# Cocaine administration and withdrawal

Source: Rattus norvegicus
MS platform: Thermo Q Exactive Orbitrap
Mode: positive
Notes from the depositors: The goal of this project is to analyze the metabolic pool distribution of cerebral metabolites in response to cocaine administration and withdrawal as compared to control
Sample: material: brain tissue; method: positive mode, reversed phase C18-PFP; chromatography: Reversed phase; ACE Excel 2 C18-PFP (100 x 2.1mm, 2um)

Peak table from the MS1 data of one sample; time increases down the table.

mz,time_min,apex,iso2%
105.2,1.54,4.5e4,-
205.1,1.54,3.9e4,-
397.2,1.54,3.6e4,-
438.2,1.54,3.3e4,-
541.6,1.54,3.2e4,-
255.5,1.55,9.7e4,-
586.5,1.55,5.1e4,-
276.1,1.55,3.4e4,-
277.0,1.55,3.1e4,-
146.1,1.56,4.7e4,-
223.1,1.56,4.4e4,-
405.4,1.56,4.5e4,-
203.1,1.56,3.6e4,-
241.2,1.56,3.2e4,-
253.1,1.57,5.1e4,-
140.1,1.57,5.0e4,-
468.0,1.58,4.1e4,-
318.1,1.58,3.9e4,-
271.2,1.58,6.7e4,-
237.2,1.58,4.8e4,-
261.2,1.58,3.4e4,-
310.2,1.59,4.3e4,-
194.2,1.60,1.3e5,-
243.3,1.60,1.1e5,-
361.2,1.60,6.9e4,-
211.3,1.60,4.5e4,-
485.4,1.60,4.4e4,-
362.0,1.60,3.3e4,-
490.0,1.60,8.8e4,-
586.6,1.60,6.9e4,-
504.1,1.60,6.3e4,-
226.2,1.61,4.2e4,-
216.2,1.62,3.6e4,-
169.1,1.62,1.1e5,-
221.1,1.62,4.1e4,-
742.0,1.62,3.7e4,23
96.0,1.63,1.5e5,-
654.9,1.63,4.4e4,-
259.1,1.64,4.2e4,-
401.9,1.64,3.9e4,-
